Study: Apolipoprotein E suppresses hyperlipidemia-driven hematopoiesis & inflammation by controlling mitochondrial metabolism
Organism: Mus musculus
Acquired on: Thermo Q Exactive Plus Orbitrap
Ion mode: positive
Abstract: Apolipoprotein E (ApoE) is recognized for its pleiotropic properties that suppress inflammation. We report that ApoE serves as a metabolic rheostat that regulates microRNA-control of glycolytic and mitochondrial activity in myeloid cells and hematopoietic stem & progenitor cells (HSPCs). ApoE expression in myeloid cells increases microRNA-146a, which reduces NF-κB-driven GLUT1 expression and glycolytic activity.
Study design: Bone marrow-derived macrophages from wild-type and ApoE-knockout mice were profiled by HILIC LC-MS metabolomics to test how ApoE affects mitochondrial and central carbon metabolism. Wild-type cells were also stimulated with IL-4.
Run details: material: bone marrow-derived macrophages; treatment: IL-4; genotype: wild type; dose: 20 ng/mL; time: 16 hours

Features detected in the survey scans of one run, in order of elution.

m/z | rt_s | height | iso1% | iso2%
355.9694 | 515 | 1.8e5 | - | -
161.9928 | 515 | 1.8e5 | - | -
286.1049 | 515 | 1.8e5 | - | -
115.0866 | 515 | 1.8e5 | - | -
351.7955 | 515 | 1.1e5 | - | -
389.9514 | 517 | 9.2e5 | - | -
292.8753 | 517 | 8.1e5 | - | -
356.9678 | 517 | 7.1e5 | - | -
438.0322 | 517 | 5.5e5 | - | -
294.8729 | 517 | 3.6e5 | - | -
454.9450 | 517 | 3.0e5 | - | -
487.9282 | 517 | 3.0e5 | - | -
391.9494 | 517 | 2.8e5 | - | -
188.8254 | 517 | 2.0e5 | - | -
280.9492 | 517 | 2.0e5 | - | -
94.9296 | 517 | 1.9e5 | - | -
358.9655 | 517 | 1.7e5 | - | -
349.7985 | 517 | 1.6e5 | - | -
296.9270 | 517 | 1.5e5 | - | -
136.9335 | 518 | 1.4e6 | - | -
294.9290 | 518 | 1.2e6 | - | -
264.9275 | 518 | 8.3e5 | - | -
126.0168 | 518 | 7.7e5 | - | -
376.9284 | 518 | 5.7e5 | - | -
156.0785 | 518 | 4.3e5 | - | -
196.9522 | 518 | 3.9e5 | - | -
84.9112 | 518 | 3.7e5 | - | -
139.9145 | 518 | 3.1e5 | - | -
126.0142 | 518 | 2.8e5 | - | -
642.8591 | 518 | 2.0e5 | - | -
112.8990 | 518 | 1.7e5 | - | -
243.9554 | 518 | 1.7e5 | - | -
357.8686 | 518 | 1.5e5 | - | -
394.9037 | 518 | 1.4e5 | - | -
585.9049 | 518 | 1.3e5 | - | -
126.0172 | 520 | 7.4e5 | - | -
438.8362 | 520 | 5.9e5 | - | -
136.9318 | 520 | 5.9e5 | - | -
416.8947 | 520 | 4.6e5 | - | -
669.7701 | 520 | 3.3e5 | - | -
163.9702 | 520 | 3.0e5 | - | -
610.8493 | 520 | 2.9e5 | - | -
329.9209 | 520 | 2.7e5 | - | -
604.7779 | 520 | 2.6e5 | - | -
186.8282 | 520 | 2.3e5 | - | -
164.9350 | 520 | 2.3e5 | - | -
514.8721 | 520 | 2.3e5 | - | -
112.8916 | 520 | 1.9e5 | - | -
378.9261 | 520 | 1.8e5 | - | -
62.0602 | 520 | 1.5e5 | - | -
579.8646 | 520 | 1.2e5 | - | -
392.9057 | 522 | 7.5e5 | - | -
79.9920 | 522 | 6.5e5 | - | -
136.9998 | 522 | 6.3e5 | - | -
506.8006 | 522 | 5.7e5 | - | -
136.8814 | 522 | 4.3e5 | - | -
362.9042 | 522 | 4.2e5 | - | -
536.8135 | 522 | 4.1e5 | - | -
77.9263 | 522 | 3.1e5 | - | -
577.8664 | 522 | 2.7e5 | - | -
282.9797 | 522 | 2.5e5 | - | -
634.7885 | 522 | 2.5e5 | - | -
675.8415 | 522 | 2.4e5 | - | -
98.0002 | 522 | 2.3e5 | - | -
767.7463 | 522 | 2.2e5 | - | -
136.9259 | 522 | 2.2e5 | - | -
80.0163 | 522 | 2.1e5 | - | -
266.9257 | 522 | 1.7e5 | - | -
734.7629 | 522 | 1.6e5 | - | -
612.8467 | 522 | 1.6e5 | - | -
91.0582 | 522 | 1.3e5 | - | -
116.8908 | 523 | 1.5e6 | - | -
406.8259 | 523 | 1.4e6 | - | -
408.8236 | 523 | 1.1e6 | - | -
789.7931 | 523 | 1.0e6 | - | -
471.8196 | 523 | 8.7e5 | - | -
312.8448 | 523 | 7.8e5 | - | -
504.8033 | 523 | 7.1e5 | - | -
512.8736 | 523 | 6.9e5 | - | -
473.8174 | 523 | 6.7e5 | - | -
569.7962 | 523 | 5.5e5 | - | -
318.8781 | 523 | 5.1e5 | - | -
220.9016 | 523 | 4.7e5 | - | -
532.8440 | 523 | 4.6e5 | - | -
234.9010 | 523 | 4.6e5 | - | -
332.9146 | 523 | 3.9e5 | - | -
887.7695 | 523 | 3.5e5 | - | -
538.8103 | 523 | 3.4e5 | - | -
602.7802 | 523 | 3.2e5 | - | -
822.7743 | 523 | 3.2e5 | - | -
466.8758 | 523 | 3.2e5 | - | -
214.8680 | 523 | 3.1e5 | - | -
284.8049 | 523 | 3.0e5 | - | -
481.8879 | 523 | 2.9e5 | - | -
198.9594 | 523 | 2.8e5 | - | -
889.7677 | 523 | 2.8e5 | - | -
286.8022 | 523 | 2.7e5 | - | -
824.7746 | 523 | 2.5e5 | - | -
235.0519 | 523 | 2.5e5 | - | -
176.8752 | 523 | 2.5e5 | - | -
